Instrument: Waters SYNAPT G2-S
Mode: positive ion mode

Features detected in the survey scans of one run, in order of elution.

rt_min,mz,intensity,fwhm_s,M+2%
12.49,232.169,2.2e2,56,-
12.57,162.103,9.1e2,155,-
12.57,161.108,4.2e2,72,-
12.57,150.977,4.2e2,80,-
12.57,761.559,3.6e2,52,-
12.57,245.136,3.5e2,63,-
12.57,305.156,3.0e2,100,-
12.57,234.896,2.2e2,36,-
12.57,550.629,2.1e2,39,-
12.57,291.079,1.8e2,52,-
12.63,261.131,9.0e2,52,-
12.63,136.112,7.9e2,61,-
12.63,130.065,4.6e2,131,-
12.63,449.200,4.3e2,16,-
12.63,317.048,2.6e2,84,-
12.63,395.242,2.0e2,33,-
12.63,705.133,2.0e2,56,-
12.71,138.103,1.3e3,223,-
12.71,405.174,7.3e2,51,-
12.71,187.097,5.3e2,52,-
12.71,258.280,3.7e2,33,-
12.71,430.389,3.6e2,48,-
12.71,166.134,2.8e2,39,-
12.71,194.130,2.8e2,167,-
12.71,163.123,2.6e2,92,-
12.71,287.147,2.3e2,36,-
12.71,192.112,2.1e2,36,-
12.71,407.130,1.9e2,39,-
12.71,617.249,1.8e2,31,-
12.77,273.167,1.8e3,239,-
12.77,421.145,8.2e2,59,-
12.77,152.118,7.3e2,75,-
12.77,381.109,7.0e2,39,-
12.77,150.128,4.2e2,59,-
12.77,259.115,3.7e2,127,-
12.77,377.213,3.6e2,56,-
12.77,118.065,3.4e2,92,-
12.77,103.076,3.4e2,139,-
12.77,366.240,2.4e2,56,-
12.77,437.205,2.3e2,33,-
12.77,376.260,2.2e2,111,-
12.77,349.184,2.1e2,33,-
12.82,279.093,1.4e3,111,-
12.82,377.120,9.7e2,84,-
12.82,301.141,3.6e2,79,-
12.82,313.163,3.3e2,95,-
12.82,167.118,3.0e2,223,-
12.82,204.124,2.2e2,31,-
12.90,148.112,5.1e2,48,-
12.90,140.068,2.2e2,51,-
12.90,207.150,1.6e2,21,-
12.96,333.094,1.1e3,200,-
12.96,789.635,3.4e2,49,-
12.96,166.951,3.4e2,40,-
12.96,126.091,2.7e2,31,-
12.96,343.170,2.4e2,24,-
13.04,125.107,1.8e3,228,-
13.04,123.092,1.6e3,203,-
13.04,109.076,7.6e2,72,-
13.04,354.285,5.8e2,92,-
13.04,193.133,4.5e2,107,-
13.04,283.224,2.9e2,87,-
13.04,361.241,2.3e2,39,-
13.09,111.092,1.1e3,71,-
13.09,164.118,6.1e2,238,-
13.09,175.132,4.7e2,88,-
13.09,467.201,3.5e2,28,-
13.09,190.108,3.1e2,28,-
13.17,107.060,8.7e2,20,-
13.17,301.162,6.7e2,111,-
13.17,139.123,6.3e2,108,-
13.17,331.209,6.0e2,116,-
13.17,191.129,5.5e2,15,-
13.17,139.087,4.8e2,40,-
13.17,207.123,4.7e2,25,-
13.17,688.739,3.1e2,25,-
13.17,395.239,2.8e2,20,-
13.17,191.117,2.6e2,52,-
13.23,146.980,2.0e3,23,-
13.23,375.213,1.8e3,239,-
13.23,290.074,1.3e3,32,-
13.23,139.915,1.3e3,25,-
13.23,178.122,8.4e2,20,-
13.23,177.113,7.6e2,25,-
13.23,480.834,7.0e2,33,-
13.23,315.177,7.0e2,175,-
13.23,463.876,6.2e2,16,-
13.23,249.048,5.5e2,40,-
13.23,615.822,5.2e2,12,-
13.23,123.941,5.0e2,20,-
13.23,292.073,4.6e2,25,-
13.23,168.113,4.6e2,56,-
13.23,395.889,4.5e2,15,-
13.23,297.239,4.3e2,40,-
13.23,609.258,3.1e2,36,-
13.23,510.782,2.9e2,20,-
13.23,578.765,2.7e2,28,-
13.29,213.112,2.1e3,41,-
13.29,630.781,1.2e3,12,-
13.29,494.808,1.2e3,20,-
